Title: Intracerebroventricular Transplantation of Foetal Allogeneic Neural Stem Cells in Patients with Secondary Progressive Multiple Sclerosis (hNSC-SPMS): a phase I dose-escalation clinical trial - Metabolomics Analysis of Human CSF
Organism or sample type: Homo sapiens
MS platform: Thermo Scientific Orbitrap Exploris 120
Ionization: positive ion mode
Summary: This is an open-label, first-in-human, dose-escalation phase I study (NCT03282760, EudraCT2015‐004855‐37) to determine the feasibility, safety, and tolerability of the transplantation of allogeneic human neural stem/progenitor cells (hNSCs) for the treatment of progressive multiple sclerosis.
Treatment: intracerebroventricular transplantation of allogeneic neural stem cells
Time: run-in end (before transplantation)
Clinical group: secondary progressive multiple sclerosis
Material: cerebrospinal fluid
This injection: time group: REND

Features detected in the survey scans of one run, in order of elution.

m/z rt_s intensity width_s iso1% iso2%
261.8897 230 1.3e5 4 - -
227.9437 230 1.2e5 2 - -
196.0168 230 7.5e5 4 - -
234.1320 230 6.6e5 5 37 -
172.0055 230 6.6e5 5 - -
188.0004 230 5.3e5 3 - -
97.9689 230 5.2e5 3 - -
407.8196 230 3.3e5 3 - -
140.9513 230 2.6e5 5 - -
140.9812 230 2.4e5 3 - -
81.9959 230 2.4e5 3 - -
127.9722 230 1.9e5 7 - -
197.0008 230 1.4e5 4 - -
166.0040 230 1.4e5 4 - -
298.0818 230 1.2e5 3 - -
611.1687 230 1.2e5 13 - -
114.9643 230 7.6e5 6 - -
105.0164 230 5.2e5 4 - -
142.9591 230 5.1e5 5 - -
125.5296 230 4.6e5 4 - -
183.9822 230 3.3e5 4 - -
667.1770 230 3.2e5 4 - -
161.4944 230 3.0e5 4 - -
251.9346 230 2.9e5 3 - -
249.5928 230 2.4e5 4 - -
117.0260 230 2.4e5 4 - -
249.9390 230 2.4e5 4 - -
141.9949 230 2.0e5 4 - -
78.5002 230 1.9e5 4 - -
84.0809 230 1.9e5 9 - -
249.9573 230 1.8e5 5 - -
119.5152 230 1.6e5 10 - -
206.0176 230 1.5e5 3 - -
147.9709 230 1.3e5 2 - -
268.6610 230 8.7e4 1 - -
131.0351 230 6.0e5 3 - -
98.0163 230 4.5e5 1 - -
213.9462 230 3.8e5 4 - -
108.0151 230 3.2e5 4 - -
77.0012 230 3.0e5 3 - -
193.5040 230 2.5e5 4 - -
196.9935 230 1.7e5 5 - -
105.0089 230 1.4e5 3 - -
369.3518 230 1.1e5 4 - -
147.0309 231 8.4e5 8 - -
107.0199 231 6.9e5 2 - -
119.5230 231 5.3e5 5 - -
150.9881 231 1.0e5 2 - -
448.1177 231 9.8e4 3 - -
149.9880 231 8.6e5 3 - -
90.0054 231 8.3e5 5 - -
108.0231 231 6.3e5 6 - -
137.0375 231 4.0e5 3 - -
201.9910 231 3.3e5 5 - -
296.5381 231 2.6e5 5 - -
96.9609 231 2.4e5 5 - -
96.5150 231 2.4e5 6 - -
113.0294 231 2.3e5 2 - -
83.0605 231 2.1e5 19 - -
595.1556 231 1.8e5 13 - -
456.1681 231 1.8e5 4 - -
111.5301 231 1.8e5 1 - -
155.9746 231 1.8e5 7 - -
127.9794 231 1.7e5 6 - -
160.9644 231 1.5e5 3 - -
137.9641 231 1.4e5 3 - -
133.0329 231 1.3e5 4 - -
224.9918 231 1.1e5 2 - -
300.0553 231 3.9e5 4 - -
150.0142 231 3.1e5 15 - -
168.9987 231 2.6e5 4 - -
113.5185 231 2.3e5 2 - -
117.0245 231 2.3e5 4 - -
191.0013 231 2.0e5 6 - -
115.5271 231 1.6e5 4 - -
702.2139 231 1.2e5 8 - -
169.0019 231 1.1e5 2 - -
178.9907 231 6.0e5 8 - -
165.9829 231 3.0e5 7 - -
73.5318 231 2.9e5 8 - -
259.0286 231 2.7e5 6 - -
594.1585 231 2.7e5 21 - -
107.5176 231 2.4e5 5 - -
203.0810 231 2.2e5 4 - -
72.9372 231 2.0e5 6 - -
174.1277 231 1.6e5 12 - -
115.9642 232 8.1e5 9 - -
105.5201 232 7.8e5 5 - -
181.9959 232 4.1e5 5 - -
150.9958 232 3.1e5 7 - -
166.9908 232 2.7e5 6 - -
522.1364 232 1.7e5 8 - -
281.2476 232 1.3e5 2 - -
338.3419 232 1.2e5 15 - -
114.9608 232 1.2e5 3 - -
138.4800 232 3.7e5 4 - -
95.0440 232 2.0e5 6 - -
123.0405 232 1.3e5 7 - -
247.4679 232 1.6e5 3 - -
172.9906 232 1.2e5 3 - -
